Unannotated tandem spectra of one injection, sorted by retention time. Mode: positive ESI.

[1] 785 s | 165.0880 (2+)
>50%: 118.0793. 20-50%: 121.5140 165.0881 77.7432 121.4921 121.4738. 5-20%: 77.7636 121.5346 77.7691 121.4462 89.0685 77.7752 77.7298 77.7213 77.7573 88.0607 77.7351 100.0560 121.4560 77.7991 77.7805 77.7530.

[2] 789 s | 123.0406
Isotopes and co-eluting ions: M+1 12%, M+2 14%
>50%: 121.5160 77.7648 77.7427 100.0248 121.4728 121.4487 121.5037 77.7741 77.7303 121.5346. 20-50%: 121.4865 118.0347 77.7592 121.4619 77.7354 77.7548 121.5243 77.7233.

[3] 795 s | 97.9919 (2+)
>50%: 56.9656. 5-20%: 77.7423. <5%: 77.7639 77.7785 77.7693 77.7308.

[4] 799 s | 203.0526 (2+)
>50%: 129.1387 112.1124. 20-50%: 84.0814. 5-20%: 203.0527 121.4671 58.0659 121.5128 77.7417. <5%: 77.7314 77.7659 121.4864 121.4453 121.5221 121.4966 72.0815 213.5798 77.7702 77.7744 77.7791 121.5383.

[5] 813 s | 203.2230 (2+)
>50%: 129.1387 112.1124. 20-50%: 84.0814. 5-20%: 203.2228 121.5126 58.0659 77.7409 121.4629. <5%: 121.4909 77.7706 77.7588 121.5344 77.7664 213.5699 77.7775 121.4470 77.7329 121.4735 121.4993 72.0815 77.7459 121.5216.

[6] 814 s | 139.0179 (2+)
>50%: 121.5134 121.4923 121.4652 77.7642 77.7454 77.7317 77.7707. 20-50%: 121.5340 77.7749 77.7598 121.5044 121.4492 77.7397 77.7538 121.4407 121.4827 77.7814. 5-20%: 121.4237 96.7590.

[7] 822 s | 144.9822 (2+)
>50%: 121.9664 121.5058 77.7771 121.4878 121.4626. 20-50%: 77.7325 62.9298 121.5246 77.7447 121.5174 77.7671 77.7614 121.4736 121.5357 77.7392 77.7712 121.4494 77.7198 121.4960. 5-20%: 77.7861 77.7526 77.7273.

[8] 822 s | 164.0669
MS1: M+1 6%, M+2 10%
>50%: 100.0248 64.0472. 20-50%: 86.9559 54.0094.

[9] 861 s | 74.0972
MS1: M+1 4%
>50%: 74.0972. <5%: 57.0455 53.9897 54.0024.

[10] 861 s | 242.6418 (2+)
>50%: 242.6410 121.4716 88.0400 121.5172 77.7661 121.4982 77.7419 84.0818 58.0662 185.1285. 20-50%: 369.2501 121.5361 77.7716 306.2166 121.4462 153.6132 351.2408 212.4615 121.4861 77.7609 121.5073 77.7550.

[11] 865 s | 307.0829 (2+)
>50%: 84.0451 130.0500 121.4673. 20-50%: 77.7632 121.5152 121.4888 211.2213 77.7440 485.9508 121.4454 231.0434 77.7767 355.0717 235.0204. 5-20%: 121.5309 275.5666 179.0488 121.5040 77.7280 77.7716 77.7384 177.0323.

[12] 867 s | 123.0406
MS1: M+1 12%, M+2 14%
>50%: 100.0247. 20-50%: 118.0351 112.0189.

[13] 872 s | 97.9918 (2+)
>50%: 56.9656. 5-20%: 77.7429. <5%: 77.7339 77.7628 77.7680 77.7197 77.7795 77.7745.

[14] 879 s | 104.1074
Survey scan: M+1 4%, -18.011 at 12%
>50%: 104.1074. 20-50%: 60.0815. <5%: 58.0659 53.9910.

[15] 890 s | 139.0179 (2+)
>50%: 121.5132 77.7430 121.4646 121.5034. 20-50%: 77.7679 77.7318 77.7626 121.4868 77.7767 121.4750 121.4434 121.4528 77.7204 121.5307 77.7722 77.7540 121.5396. 5-20%: 77.7152 105.0758 121.4216 153.9889 125.0664.

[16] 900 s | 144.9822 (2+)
>50%: 121.9662 77.7666 121.5164 121.4873 121.4641 77.7756. 20-50%: 77.7456 121.4749 77.7337 121.4991 121.5337 62.9298 77.7400 121.4509 121.4424 77.7579 77.7802 77.7213 93.4752. 5-20%: 53.9897 77.7089 78.0783.

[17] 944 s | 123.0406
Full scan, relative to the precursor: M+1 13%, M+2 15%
>50%: 100.0246. 20-50%: 118.0356 54.0036 54.0171.

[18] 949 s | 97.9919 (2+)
>50%: 56.9656. 5-20%: 77.7652 77.7442. <5%: 77.7760 77.7297.

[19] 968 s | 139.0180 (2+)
>50%: 77.7662 121.4732 77.7424 121.4941 121.5090 121.5351 77.7319. 20-50%: 121.4522 77.7797 77.7475 121.5196 121.4625 77.7745 77.7617 77.7534 77.7214. 5-20%: 77.7099 97.4039 67.4172 77.7885 114.3714 99.8725.

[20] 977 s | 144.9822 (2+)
>50%: 121.9665 77.7427 77.7664 121.4732 77.7764 121.5066 62.9297 121.4483 121.5181. 20-50%: 121.4878 121.4625 77.7306 121.4970 121.5375 77.7354 77.7610 121.5271 77.7222 121.4223 77.7871 121.5795. 5-20%: 77.7979.

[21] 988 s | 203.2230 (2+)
>50%: 129.1388 112.1125. 20-50%: 84.0815 203.2230. 5-20%: 121.4681 121.5087 77.7423 77.7634 121.4916 77.7718 121.4472 70.0657 121.5254 77.7317 77.7204 58.0658 121.5355 121.4246 213.5806 116.0709 77.7769 121.4993.

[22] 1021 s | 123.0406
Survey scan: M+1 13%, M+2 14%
>50%: 100.0249 118.0354. 20-50%: 54.0067 82.0144 119.0282.

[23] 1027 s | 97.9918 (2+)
>50%: 56.9656. 5-20%: 77.7674. <5%: 77.7463 77.7345 77.7771 77.7525 77.7221 77.7823.

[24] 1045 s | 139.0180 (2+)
>50%: 121.4727 77.7454 121.4965 121.5145 77.7815 77.7669. 20-50%: 77.7336 121.4490 121.5432 77.7726 121.5253 77.7506 121.5055 121.4829 77.7574 77.7220 54.0060. 5-20%: 77.8010 121.4873 116.8895 145.0444 94.5892.

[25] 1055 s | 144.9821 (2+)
>50%: 121.5164 121.4763 77.7690 121.9663 77.7357 77.7476. 20-50%: 77.7782 121.4528 121.4993 62.9298 77.7637 77.7421 121.5365 77.7235 121.5079. 5-20%: 77.7546 77.7586 133.7245 131.1062 135.8997 89.8681 105.2238.

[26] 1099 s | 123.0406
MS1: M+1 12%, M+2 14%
>50%: 100.0249. 20-50%: 118.0350 86.9593 53.9860.

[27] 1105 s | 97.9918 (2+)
>50%: 56.9656. <5%: 77.7438 77.7596 77.7705 77.7721 77.7347 77.7518 77.7299.

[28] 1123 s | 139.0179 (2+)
>50%: 121.4743 121.5207 77.7483 77.7722 121.5007. 20-50%: 77.7821 77.7351 121.5418 77.7435 121.4500 121.4905 77.7627 121.4843 77.7560 121.5322. 5-20%: 130.2128 146.8133 59.8227 71.5846 53.9931 61.5938 75.9308.

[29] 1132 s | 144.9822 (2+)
>50%: 121.5153 121.4673 121.9660 77.7656 77.7790. 20-50%: 77.7413 121.4467 77.7309 121.4884 121.5404 62.9299 121.4776 121.5238 77.7469 121.4985 77.7708 121.4259. 5-20%: 77.7208 82.0817 77.7576 77.7092 53.9847.

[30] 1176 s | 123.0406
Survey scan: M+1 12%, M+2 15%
>50%: 100.0247. 20-50%: 118.0351 53.9918.

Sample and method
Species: Homo sapiens
Mass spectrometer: Thermo Q Exactive HF hybrid Orbitrap
Sample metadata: treatment: vehicle (PBS); material: cultured PDAC cells; chromatography: HILIC; WatersTM CSH-C18 (2.1 x100 mm, 1.7 μm)
Study: Targeting Pancreatic Cancer Metabolic Dependencies through Glutamine Antagonism (Lipidomics-human)
